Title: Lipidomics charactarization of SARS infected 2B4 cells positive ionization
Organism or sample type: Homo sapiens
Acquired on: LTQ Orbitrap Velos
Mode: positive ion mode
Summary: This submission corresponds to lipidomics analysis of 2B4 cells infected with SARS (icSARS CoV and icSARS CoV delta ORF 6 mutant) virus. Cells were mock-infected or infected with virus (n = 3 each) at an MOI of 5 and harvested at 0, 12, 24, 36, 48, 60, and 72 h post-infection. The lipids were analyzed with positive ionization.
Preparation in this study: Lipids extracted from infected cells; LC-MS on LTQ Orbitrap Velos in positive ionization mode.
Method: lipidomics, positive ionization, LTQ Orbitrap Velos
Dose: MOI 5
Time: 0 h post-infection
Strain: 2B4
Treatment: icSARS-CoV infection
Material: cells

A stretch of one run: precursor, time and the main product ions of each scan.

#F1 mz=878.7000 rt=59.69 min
mz RelativeIntensity
183.9958 0.34
577.6282 0.08
578.7920 0.02
579.5522 0.08
605.5701 0.09
737.6441 0.48
742.6635 0.02
761.6522 0.03
791.4987 0.03
819.4951 0.07
860.6000 0.03
861.8645 0.02
878.7086 1.00

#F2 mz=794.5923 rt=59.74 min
mz RelativeIntensity
183.9929 0.95
264.2053 0.08
495.4272 0.03
521.5293 0.06
523.4764 0.16
549.4936 0.06
551.5012 0.03
609.5342 0.03
614.5786 0.23
632.6479 0.06
653.5569 1.00
735.5245 0.33
776.6849 0.04
777.5909 0.04

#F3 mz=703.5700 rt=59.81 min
mz RelativeIntensity
184.0331 1.00
339.2351 0.03
364.2348 0.10
365.2270 0.10
685.5558 0.19

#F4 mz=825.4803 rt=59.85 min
mz RelativeIntensity
184.0023 0.10
451.4430 0.91
526.4014 0.03
549.5036 0.14
550.4952 0.30
551.4684 0.10
552.4706 0.12
554.5180 0.05
580.4557 0.05
644.6583 0.09
645.7162 0.07
662.6796 0.04
684.6172 0.08
765.5776 0.23
766.5786 0.15
807.8688 0.11
808.4865 1.00

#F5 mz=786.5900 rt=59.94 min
mz RelativeIntensity
184.0107 0.75
339.2630 0.06
364.2219 0.07
392.2864 1.00
395.3372 0.35
420.3073 0.13
423.4337 0.03
448.3453 0.31
474.3610 0.07
645.6185 0.04
768.6306 0.21

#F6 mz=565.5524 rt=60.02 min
mz RelativeIntensity
113.0729 0.10
123.0406 0.04
127.1414 0.14
137.0607 0.06
141.0682 0.15
151.0761 0.03
155.1100 0.18
169.1144 0.27
183.1287 0.23
197.1622 0.18
211.1561 0.08
221.1291 0.03
239.1711 0.19
253.2138 0.45
257.2168 0.06
281.2487 0.12
291.2670 0.37
297.2576 0.35
309.2609 1.00
341.2508 0.04
547.4537 0.09
548.3989 0.04

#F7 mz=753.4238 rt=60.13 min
mz RelativeIntensity
339.9651 0.15
361.2927 0.50
362.2281 0.17
364.2295 0.10
365.2548 0.08
379.3416 1.00
389.2841 0.05
390.2589 0.06
392.2786 0.64
393.2772 0.56
612.5360 0.11
709.5598 0.05
710.5507 0.04
734.7961 0.05
735.6467 0.30
736.3893 0.36

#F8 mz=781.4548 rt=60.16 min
mz RelativeIntensity
183.9999 0.04
339.9429 0.14
389.3802 0.42
392.2414 0.06
393.2657 0.04
407.3563 1.00
407.9717 0.04
420.2780 0.03
640.5543 0.04
656.6340 0.13
657.6191 0.08
721.4615 0.09
722.4608 0.06
763.7447 0.07
764.4019 0.26

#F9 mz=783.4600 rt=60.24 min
mz RelativeIntensity
184.0149 0.37
185.0091 0.08
340.0454 0.08
340.9766 0.06
342.0063 0.09
389.4059 0.26
390.3885 0.16
391.3776 0.25
407.4107 0.83
408.4128 0.45
409.4142 0.75
599.6169 0.16
600.5667 0.15
603.7725 0.03
642.6890 0.09
658.7307 0.04
723.5243 0.84
724.5306 1.00
765.7570 0.13
766.4426 0.42

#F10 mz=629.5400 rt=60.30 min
mz RelativeIntensity
264.2589 0.04
267.1601 0.06
271.1890 0.10
289.1877 0.06
341.3019 1.00
342.2841 0.42
343.2741 0.25
345.2696 0.24
555.5305 0.03
611.5065 0.05
612.5092 0.04

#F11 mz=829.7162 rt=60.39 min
mz RelativeIntensity
184.0039 1.00
185.0044 0.04
630.6309 0.08
667.7229 0.06
688.6695 0.23
770.5225 0.03
771.5051 0.06
811.6982 0.24

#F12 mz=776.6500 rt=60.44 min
mz RelativeIntensity
183.9974 1.00
184.9190 0.08
385.2324 0.27
387.2343 0.09
390.2451 0.26
391.1953 0.03
392.2493 0.81
577.4724 0.22
591.5421 0.57
635.6488 0.14
733.5158 0.08
758.5334 0.15
759.5131 0.04

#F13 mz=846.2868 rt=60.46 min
mz RelativeIntensity
149.0440 0.52
167.0544 0.16
184.0723 0.81
185.0755 0.10
209.0099 0.06
221.0830 1.00
225.0416 0.79
227.0201 0.07
236.0279 0.05
239.0934 0.54
281.0495 0.29
285.0068 0.03
295.1013 0.30
299.0601 0.43
313.1101 0.04
355.0684 0.08
369.1198 0.09

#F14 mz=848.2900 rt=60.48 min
mz RelativeIntensity
149.0439 0.56
167.0543 0.16
184.0722 0.69
221.0829 1.00
222.0127 0.07
222.0833 0.24
223.0794 0.25
225.0416 0.76
226.0417 0.20
227.0372 0.15
239.0934 0.49
240.0939 0.13
241.0897 0.11
281.0496 0.22
282.0502 0.07
283.0466 0.09
295.1010 0.22
296.1026 0.09
297.0998 0.09
299.0600 0.40
300.0601 0.14
301.0557 0.12

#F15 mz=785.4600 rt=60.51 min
mz RelativeIntensity
183.9990 1.00
184.9508 0.11
341.9677 0.09
389.4321 0.05
390.3830 0.12
391.3690 0.17
392.3728 0.06
393.3649 0.04
407.4141 0.10
408.3899 0.26
409.4017 0.42
410.3764 0.10
411.3520 0.05
600.6097 0.05
601.5829 0.05
631.5951 0.04
724.5179 0.04
725.5221 0.40
726.5008 0.16
767.8198 0.17
768.5611 0.18

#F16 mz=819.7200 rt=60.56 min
mz RelativeIntensity
183.9940 1.00
185.0021 0.25
186.0119 0.09
463.1978 0.12
481.2124 0.04
633.5801 0.04
634.5849 0.32
673.7381 0.05
678.6379 0.04
695.7542 0.05
704.4801 0.03
760.5609 0.10
761.6481 0.06
801.6840 0.18
802.5268 0.07

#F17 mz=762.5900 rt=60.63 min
mz RelativeIntensity
184.0107 1.00
184.9937 0.22
185.9989 0.09
577.5229 0.31
621.6180 0.11

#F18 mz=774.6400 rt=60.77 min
mz RelativeIntensity
184.0268 1.00
185.1092 0.03
385.2610 0.05
390.2484 0.15
589.6014 0.03
633.5817 0.19
731.5123 0.12
756.6196 0.04

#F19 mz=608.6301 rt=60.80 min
mz RelativeIntensity
268.2557 0.19
269.2523 0.14
286.2541 0.04
287.2875 0.04
341.3399 0.03
355.0225 0.08
553.3698 0.03
591.6556 1.00
592.6253 0.04

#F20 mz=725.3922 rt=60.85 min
mz RelativeIntensity
333.2784 0.08
340.0197 0.06
351.3030 0.42
361.2435 0.25
362.2647 0.33
364.2239 1.00
365.2377 0.82
601.6154 0.05
627.5699 0.11
666.5089 0.62
682.6362 0.05
707.5684 0.33
708.4149 0.28

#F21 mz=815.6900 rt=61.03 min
mz RelativeIntensity
184.0148 1.00
630.5592 0.15
797.6976 0.23

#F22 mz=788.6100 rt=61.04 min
mz RelativeIntensity
183.9982 1.00
184.9879 0.04
603.5217 0.45
647.6312 0.27

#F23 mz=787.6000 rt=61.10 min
mz RelativeIntensity
184.0166 1.00
185.0088 0.14
392.2863 0.13
393.2878 0.11
395.3649 0.04
396.3309 0.05
448.3609 0.04
449.4294 0.04
602.6177 0.03
769.5972 0.10

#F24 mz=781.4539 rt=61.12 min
mz RelativeIntensity
339.9792 0.13
389.4006 0.41
407.3882 1.00
721.5630 0.04
722.4983 0.03
763.7451 0.06
764.4153 0.26

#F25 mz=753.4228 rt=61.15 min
mz RelativeIntensity
339.9749 0.19
361.3051 0.51
362.2419 0.18
364.2300 0.12
365.2234 0.10
379.3566 1.00
389.2870 0.05
390.2889 0.08
391.2847 0.03
392.2750 0.70
393.2612 0.60
612.5800 0.14
709.6315 0.06
710.5274 0.05
734.7426 0.05
735.6868 0.33
736.4122 0.35

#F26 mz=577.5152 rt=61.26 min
mz RelativeIntensity
135.0401 0.03
137.0435 0.02
149.1000 0.03
151.0496 0.03
163.0790 0.02
165.1129 0.02
219.1982 0.02
221.1929 0.02
237.1652 0.05
239.1464 0.20
247.1934 0.08
265.2026 0.36
267.2764 0.02
313.3107 0.02
321.2388 0.11
341.2816 0.02
503.4592 0.07
521.5028 0.02
559.4141 0.03
560.5811 0.01
568.9366 0.02
577.5112 1.00

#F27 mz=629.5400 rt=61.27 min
mz RelativeIntensity
267.2084 0.06
271.2966 0.09
289.2321 0.06
327.2749 0.03
341.2877 1.00
342.2904 0.46
343.2905 0.24
345.2795 0.26
555.5458 0.04
611.4969 0.05
612.4943 0.04

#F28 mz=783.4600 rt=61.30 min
mz RelativeIntensity
184.0301 0.42
185.0122 0.05
391.4351 0.03
407.3965 0.10
408.4108 0.05
409.3825 0.09
599.5085 0.16
600.5079 0.14
642.6252 0.05
723.5060 0.98
724.4934 1.00
765.6791 0.03
766.4355 0.06

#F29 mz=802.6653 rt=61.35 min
mz RelativeIntensity
183.9964 1.00
184.8732 0.04
603.5340 0.17
617.5496 0.06
661.6255 0.76
743.4992 0.03
759.6009 0.07
784.6489 0.04

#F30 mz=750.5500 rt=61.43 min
mz RelativeIntensity
184.0251 0.05
359.2219 0.07
361.3115 0.17
364.2278 1.00
365.2293 0.07
366.2144 0.04
387.2686 0.43
390.2466 0.65
392.2634 0.24
609.5293 0.12
626.6157 0.05
707.5463 0.04
732.5344 0.32

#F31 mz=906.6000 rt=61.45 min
mz RelativeIntensity
184.0557 1.00
283.0827 0.09
521.3784 0.06
577.5175 0.09
605.6068 0.19
606.7789 0.07
607.5912 0.23
623.4940 0.07
624.8394 0.07
635.4020 0.09
645.4067 0.06
646.5759 0.40
650.6042 0.14
723.7560 0.12
748.0969 0.07
765.7075 0.42
770.5652 0.30
821.5029 0.25
824.8023 0.12
847.4615 0.32
888.1205 0.07
889.7592 0.22

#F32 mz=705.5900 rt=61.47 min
mz RelativeIntensity
184.0028 1.00
184.9471 0.07
579.3714 0.16
687.5812 0.13

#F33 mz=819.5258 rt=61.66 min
mz RelativeIntensity
184.0098 0.56
185.0012 0.10
321.9529 0.12
445.4501 0.54
463.4641 1.00
634.5939 0.12
678.6711 0.05
695.6731 0.03
759.5637 0.06
800.7838 0.07
801.9185 0.10
802.5516 0.12

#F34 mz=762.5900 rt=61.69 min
mz RelativeIntensity
183.9894 1.00
184.9840 0.23
186.0036 0.09
378.2387 0.03
577.5074 0.37
621.6122 0.23

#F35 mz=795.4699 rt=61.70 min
mz RelativeIntensity
184.0237 0.59
184.9894 0.06
264.3182 0.03
339.9507 0.13
403.4201 0.35
421.3995 1.00
457.2494 0.05
459.2432 0.06
523.5682 0.05
524.5385 0.03
614.6240 0.07
653.5934 0.04
654.6396 0.32
670.6276 0.04
735.5321 0.21
736.5742 0.11
777.6053 0.10
778.4550 0.23

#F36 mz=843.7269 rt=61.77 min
mz RelativeIntensity
184.0080 1.00
236.0008 0.04
459.2978 0.06
505.2297 0.19
506.2281 0.04
658.6120 0.04
680.7258 0.07
681.7086 0.43
719.6597 0.05
784.5839 0.04
785.6490 0.04
825.7220 0.40
826.5654 0.04

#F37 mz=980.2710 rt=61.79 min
mz RelativeIntensity
248.9705 0.07
264.9966 0.05
267.0588 0.04
280.9977 0.64
295.1054 0.05
325.0119 0.06
340.9612 0.33
355.0098 0.39
415.0169 0.10
429.0678 1.00
503.0925 0.82
962.6475 0.06
963.2799 0.11

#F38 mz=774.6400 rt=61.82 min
mz RelativeIntensity
184.0129 1.00
385.2457 0.06
390.2627 0.23
589.5396 0.05
633.5754 0.20
731.4921 0.16
756.5941 0.06

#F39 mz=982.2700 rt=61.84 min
mz RelativeIntensity
221.0571 0.08
248.8998 0.09
265.0024 0.11
266.9311 0.08
280.9917 0.71
282.0073 0.28
283.0511 0.27
326.9746 0.07
341.0275 0.34
342.0634 0.13
342.9929 0.12
355.0974 0.48
356.0704 0.21
357.0163 0.24
429.0510 1.00
430.0756 0.50
431.0410 0.66
503.0615 0.64
504.1480 0.35
505.1731 0.60
964.0732 0.08
965.0855 0.23

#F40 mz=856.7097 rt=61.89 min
mz RelativeIntensity
184.0021 1.00
184.8442 0.04
281.1222 0.04
575.4472 0.08
599.5333 0.05
601.4481 0.09
715.6697 0.24
769.5966 0.06
796.6063 0.04
797.6030 0.05
838.7484 0.04

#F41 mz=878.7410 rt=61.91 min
mz RelativeIntensity
579.4475 0.71
603.5380 1.00
819.6045 0.11
861.6923 0.15

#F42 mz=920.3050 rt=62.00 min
mz RelativeIntensity
206.9363 0.23
221.0165 0.69
248.9668 0.04
280.9695 0.31
295.0328 0.88
369.0619 1.00
443.0986 0.09
517.1961 0.04
737.6726 0.06
784.6692 0.12
861.6866 0.21
902.6932 0.14
903.3788 0.25

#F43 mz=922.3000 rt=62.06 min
mz RelativeIntensity
206.9516 0.33
207.9924 0.11
209.0468 0.08
221.0460 0.90
222.0407 0.34
223.0324 0.26
281.0794 0.35
282.1071 0.15
283.1259 0.19
295.0474 0.90
296.1220 0.50
297.1343 0.42
369.0592 1.00
370.1118 0.52
371.1038 0.54
443.3041 0.09
445.1174 0.11
519.2034 0.07
837.7381 0.09
862.7514 0.19
863.7249 0.10
905.1068 0.81

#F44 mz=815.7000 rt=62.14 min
mz RelativeIntensity
184.0154 1.00
392.2869 0.11
393.2834 0.08
423.3474 0.04
424.3738 0.04
630.5688 0.23
797.7054 0.29

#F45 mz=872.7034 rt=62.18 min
mz RelativeIntensity
184.0040 1.00
575.5294 0.04
601.6106 0.04
608.5884 0.06
687.6675 0.20
710.7372 0.05
813.7090 0.05
854.6913 0.05
855.6914 0.11

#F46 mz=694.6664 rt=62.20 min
mz RelativeIntensity
183.9866 0.32
185.0940 0.12
186.0984 0.06
309.2971 0.13
310.3794 0.05
311.3166 0.11
549.5558 0.03
551.3711 0.03
571.5223 0.19
597.5764 0.05
599.2930 0.04
638.5853 0.08
658.6678 0.05
663.4709 0.06
676.7108 1.00
677.6781 0.13
685.3123 0.03
686.3563 0.05

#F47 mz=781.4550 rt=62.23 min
mz RelativeIntensity
184.0041 0.11
339.9321 0.13
389.3530 0.46
390.3480 0.04
392.3226 0.10
393.2713 0.09
407.3779 1.00
420.3754 0.06
421.3106 0.07
597.5591 0.04
627.6072 0.07
640.5551 0.13
656.6404 0.07
657.6950 0.04
721.4716 0.22
722.4667 0.18
746.6070 0.04
762.5845 0.03
763.7271 0.13
764.4446 0.28

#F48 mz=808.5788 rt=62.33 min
mz RelativeIntensity
184.0219 0.86
420.2904 0.06
448.3678 0.08
509.5215 0.05
521.5131 0.04
523.4557 0.06
535.4590 0.12
537.5090 0.22
549.4979 0.11
551.5522 0.06
563.6035 0.05
577.5201 0.08
623.5472 0.08
625.5908 0.18
628.6807 0.09
654.5804 0.05
667.6341 0.10
683.7922 0.05
749.5381 1.00
750.5069 0.16
790.7137 0.09
791.6439 0.07

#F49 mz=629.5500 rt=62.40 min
mz RelativeIntensity
267.2018 0.05
271.1914 0.09
289.1908 0.07
341.2611 1.00
342.2628 0.43
343.2709 0.23
345.2280 0.23
555.5776 0.04
611.6583 0.03
629.5516 0.26

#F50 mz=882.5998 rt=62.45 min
mz RelativeIntensity
183.9865 0.86
197.1655 0.11
283.0389 0.26
286.9220 0.12
305.9692 0.10
580.5073 0.08
599.5263 0.16
600.5156 0.18
609.5851 0.09
621.5522 0.18
622.4836 1.00
623.5743 0.16
625.5170 0.15
741.6791 0.61
746.6191 0.08
795.5803 0.45
797.6561 0.08
823.6808 0.29
826.5889 0.13
847.4702 0.30
864.5963 0.30
865.6962 0.27

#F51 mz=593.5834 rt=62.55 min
mz RelativeIntensity
113.1020 0.08
127.1092 0.16
137.0862 0.05
141.0742 0.18
155.1663 0.16
169.1247 0.17
183.1391 0.24
197.2241 0.27
211.1981 0.22
225.1877 0.23
239.1943 0.26
281.2044 0.44
297.2554 0.40
309.2620 0.27
319.3123 0.46
327.3590 0.06
337.3142 1.00
365.3284 0.07
575.4556 0.18
576.1911 0.19
577.1474 0.10
585.1273 0.56

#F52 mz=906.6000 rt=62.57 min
mz RelativeIntensity
184.0027 1.00
286.9725 0.07
579.4792 0.07
604.6057 0.12
605.4715 0.08
607.6262 0.17
624.5987 0.10
645.6992 0.17
646.4942 0.30
648.5052 0.09
707.7059 0.07
770.6298 0.32
774.4939 0.07
819.7820 0.08
821.6317 0.27
824.7488 0.11
846.6005 0.17
847.6369 0.49
862.4355 0.07
863.8271 0.07
888.8652 0.15
889.7887 0.20

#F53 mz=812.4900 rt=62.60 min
mz RelativeIntensity
184.0140 0.20
207.9214 0.06
341.9508 0.06
417.4191 0.06
418.4139 0.21
419.4274 0.08
420.4125 0.06
435.4588 0.15
436.4216 0.48
437.4185 0.16
438.4263 0.16
605.5480 0.07
627.5427 1.00
631.6301 0.10
649.6932 0.04
714.5742 0.04
725.5046 0.07
752.5323 0.12
753.5203 0.07
794.6932 0.08
795.4559 0.16

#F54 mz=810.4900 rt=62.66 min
mz RelativeIntensity
339.9822 0.14
417.4338 0.12
418.4225 0.46
435.4252 0.36
436.4322 1.00
751.5706 0.03
793.3447 0.26

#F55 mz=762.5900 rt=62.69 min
mz RelativeIntensity
184.0061 1.00
184.9711 0.24
185.9926 0.09
378.2474 0.03
577.5022 0.47
621.5752 0.14
762.5915 0.06

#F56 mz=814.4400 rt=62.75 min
mz RelativeIntensity
184.0361 0.64
185.0383 0.04
207.9500 0.05
339.2740 0.06
364.2030 0.06
390.2655 0.04
392.2786 0.32
395.3190 0.04
419.6901 0.04
420.3661 0.15
423.4503 0.12
448.3907 0.04
451.4733 0.05
476.4018 0.46
606.5640 0.04
628.5824 0.10
629.5922 1.00
673.6207 0.07
755.5279 0.09
795.7371 0.09
796.7081 0.24
797.7185 0.07

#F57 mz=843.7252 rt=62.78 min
mz RelativeIntensity
184.0221 1.00
459.2755 0.05
505.2440 0.11
825.6994 0.36
826.5912 0.05
843.7177 0.05

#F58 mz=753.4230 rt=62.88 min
mz RelativeIntensity
339.9302 0.10
361.2689 0.49
362.2359 0.30
364.2620 0.20
365.2603 0.14
379.3379 0.67
389.3567 0.06
390.2867 0.13
391.1721 0.03
392.2586 1.00
393.2588 0.97
612.5339 0.24
694.5929 0.07
709.5048 0.04
710.5717 0.05
734.8942 0.04
735.5893 0.46
736.4901 0.29

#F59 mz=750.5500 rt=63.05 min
mz RelativeIntensity
183.9891 0.05
359.2123 0.05
361.2497 0.16
364.2211 1.00
365.2228 0.07
366.1921 0.04
387.2716 0.44
390.2442 0.66
392.2545 0.21
609.5140 0.13
707.5289 0.03
732.5535 0.29

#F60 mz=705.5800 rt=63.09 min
mz RelativeIntensity
184.0002 1.00
184.9834 0.06
579.3520 0.14
687.6132 0.11

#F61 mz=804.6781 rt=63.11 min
mz RelativeIntensity
184.0211 0.83
185.0501 0.04
420.3640 0.05
507.4570 0.03
533.4556 0.11
547.4913 0.07
605.6032 1.00
619.5768 0.11
621.5957 0.04
663.6856 0.11
745.4890 0.21
746.5842 0.07
786.5552 0.06
787.5424 0.04

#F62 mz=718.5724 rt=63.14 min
mz RelativeIntensity
184.0319 1.00
577.5273 0.69
700.8564 0.03

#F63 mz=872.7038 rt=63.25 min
mz RelativeIntensity
183.9636 1.00
236.0518 0.03
504.3738 0.03
575.5582 0.03
599.6422 0.04
601.6400 0.03
608.5038 0.04
687.5714 0.11
757.6439 0.04
771.5860 0.05
785.4769 0.03
813.5508 0.06
854.7030 0.05
855.6837 0.11
